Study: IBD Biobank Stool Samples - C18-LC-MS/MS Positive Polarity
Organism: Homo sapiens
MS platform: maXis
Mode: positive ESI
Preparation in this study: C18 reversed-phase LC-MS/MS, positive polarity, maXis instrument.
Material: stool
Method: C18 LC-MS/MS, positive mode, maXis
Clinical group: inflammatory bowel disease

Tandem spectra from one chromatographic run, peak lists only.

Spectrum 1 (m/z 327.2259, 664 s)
{"data": [[93.0688, 12], [95.0893, 17], [110.0719, 14], [121.1046, 13], [135.1136, 12], [150.1423, 17], [156.9847, 14], [158.9910, 11], [230.1311, 12], [230.8614, 19], [294.1553, 12], [306.9079, 14], [325.2091, 17], [327.2264, 100]]}

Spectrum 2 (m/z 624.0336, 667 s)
{"data": [[393.9703, 4], [475.9911, 3], [477.9868, 6], [540.0052, 12], [558.0150, 5], [622.0289, 100]]}

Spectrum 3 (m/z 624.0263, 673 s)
{"data": [[393.9669, 4], [475.9879, 3], [477.9840, 6], [540.0005, 13], [558.0110, 5], [622.0230, 100]]}

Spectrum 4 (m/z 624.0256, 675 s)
{"data": [[393.9659, 4], [477.9837, 6], [540.0000, 12], [558.0109, 4], [622.0225, 100]]}

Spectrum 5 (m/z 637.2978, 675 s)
{"data": [[147.1156, 20], [184.9554, 12], [224.1331, 15], [248.1148, 12], [264.2701, 14], [335.7214, 12], [337.0171, 18], [340.2124, 15], [385.3462, 13], [393.0794, 23], [493.9696, 16], [598.4348, 12], [605.2795, 12], [637.2968, 100]]}

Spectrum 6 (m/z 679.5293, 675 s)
{"data": [[102.0644, 15], [175.1569, 11], [184.0759, 12], [295.2736, 11], [296.1931, 9], [298.1875, 9], [311.2016, 10], [312.2899, 24], [521.5235, 10], [538.5129, 100], [539.5164, 31], [540.5140, 8], [637.2993, 23], [639.3005, 9]]}

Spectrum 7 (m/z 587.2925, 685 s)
{"data": [[113.8939, 3], [124.0847, 3], [183.0667, 4], [225.1076, 5], [226.1076, 4], [258.9049, 4], [269.1018, 4], [271.1155, 4], [299.1430, 100], [300.1454, 18], [301.1588, 30], [302.1578, 14], [311.9560, 4], [558.0214, 7]]}

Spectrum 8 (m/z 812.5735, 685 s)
{"data": [[138.0565, 13], [168.0627, 18], [204.0897, 19], [238.2523, 16], [252.2691, 23], [264.2708, 100], [265.2767, 29], [282.2828, 16], [480.2721, 24], [481.2888, 16], [552.5390, 37], [553.5432, 26], [602.6050, 21], [630.6235, 14]]}

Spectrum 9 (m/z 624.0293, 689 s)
{"data": [[475.9894, 3], [477.9851, 5], [540.0009, 13], [558.0124, 4], [622.0250, 100]]}

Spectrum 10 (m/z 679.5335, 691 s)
{"data": [[184.0724, 5], [270.2774, 5], [299.1342, 8], [308.2918, 6], [312.2879, 16], [326.3008, 13], [327.3097, 6], [520.5058, 12], [538.5146, 100], [539.5170, 34], [540.5239, 12], [639.1856, 5], [641.1892, 10], [642.1835, 5]]}

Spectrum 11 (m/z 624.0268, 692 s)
{"data": [[393.9653, 4], [475.9878, 4], [477.9830, 5], [539.9999, 15], [558.0114, 5], [622.0226, 100]]}

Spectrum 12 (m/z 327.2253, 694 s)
{"data": [[96.0879, 10], [102.0895, 17], [103.0799, 11], [125.0692, 10], [156.0119, 10], [163.1460, 11], [215.1959, 17], [256.2646, 19], [257.2618, 22], [285.2705, 22], [286.2799, 13], [303.2838, 18], [325.2107, 11], [327.2263, 100]]}
